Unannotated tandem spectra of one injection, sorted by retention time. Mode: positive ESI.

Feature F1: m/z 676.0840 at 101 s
[
162.0586=102
379.0359=134
381.0497=126
396.0361=161
397.0485=331
399.0634=253
400.0682=114
423.0255=323
424.0280=120
425.0422=237
441.0332=121
443.0569=140
469.0309=1000
470.0352=291
]

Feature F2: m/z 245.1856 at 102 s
[
86.0959=178
116.0485=122
134.0596=108
144.0444=279
162.0553=1000
163.0572=207
184.0052=110
200.0031=104
202.0162=145
206.0117=155
220.0281=234
230.0789=117
236.0280=118
238.0370=226
]

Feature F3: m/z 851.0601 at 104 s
[
90.9837=22
112.0828=21
162.0546=31
230.0422=1000
231.0459=137
248.0540=24
328.0518=22
412.1447=21
437.0844=43
439.0711=67
457.0753=35
622.0237=28
644.0089=132
645.0123=21
]

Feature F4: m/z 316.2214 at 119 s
[
86.0937=191
132.0453=201
133.0767=174
150.0520=148
151.0564=161
162.0546=162
172.0799=164
189.0625=178
230.0942=227
231.0765=520
259.1182=515
277.1301=1000
284.1158=346
302.1229=690
]

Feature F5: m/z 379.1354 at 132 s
[
110.0700=230
149.0554=161
188.0749=146
216.0883=1000
218.1059=147
230.0984=233
234.1216=494
240.0901=178
242.1038=143
246.0991=331
258.0955=256
286.0927=542
331.2150=160
364.1873=153
]

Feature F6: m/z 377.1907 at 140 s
[
98.0933=164
117.0531=784
120.0819=267
129.1049=158
164.1049=198
182.1169=201
188.0930=193
200.0905=353
200.1271=497
202.1057=298
216.0865=200
218.1016=1000
241.0969=174
286.0912=174
]

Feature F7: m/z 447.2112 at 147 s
[
136.0739=162
145.0284=380
146.0589=271
168.0977=114
175.0366=119
177.0546=1000
178.0562=135
185.1586=137
192.0619=134
213.1260=148
244.0604=189
248.0197=146
255.1228=146
377.2133=114
]

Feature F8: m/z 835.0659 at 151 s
[
168.0436=38
199.1089=50
204.1035=37
214.0466=1000
215.0512=175
388.1759=39
402.2008=38
454.2198=40
464.1710=41
469.1956=40
509.0335=40
612.1309=40
644.0094=240
644.0777=41
]

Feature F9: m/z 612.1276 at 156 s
[
197.1286=50
219.0798=49
230.0117=482
240.0658=45
248.0233=705
249.0267=166
257.0233=50
266.0337=761
267.0376=100
284.0420=93
421.0697=1000
422.0718=318
423.0771=49
439.0815=357
]

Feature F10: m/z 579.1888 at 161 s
[
156.0139=78
165.0547=84
229.1231=93
293.0132=1000
294.0152=387
295.0071=127
295.1220=73
308.9868=75
309.0648=97
309.1293=151
309.1601=164
311.1475=285
315.1400=76
323.0661=76
]

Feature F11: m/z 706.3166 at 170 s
[
116.0699=282
175.0862=394
264.1323=360
272.1372=593
274.1166=289
285.1332=363
300.1348=970
301.1379=276
313.1290=585
331.1398=393
428.1916=896
429.1943=385
591.2523=456
706.3160=1000
]

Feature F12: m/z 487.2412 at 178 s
[
84.0834=400
86.0952=491
107.0494=365
110.0717=408
129.1022=1000
136.0748=347
158.0883=453
198.0870=557
204.1332=507
215.0825=413
298.1139=379
346.1259=515
362.1581=373
368.1256=371
]

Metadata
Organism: Mus musculus
MS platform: maXis
Treatment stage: Post-treatment
Treatment: drinking water only (control)
Method: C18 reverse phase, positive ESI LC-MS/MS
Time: day after treatment: d10
Material: feces
Tags: Metabolomics
MassIVE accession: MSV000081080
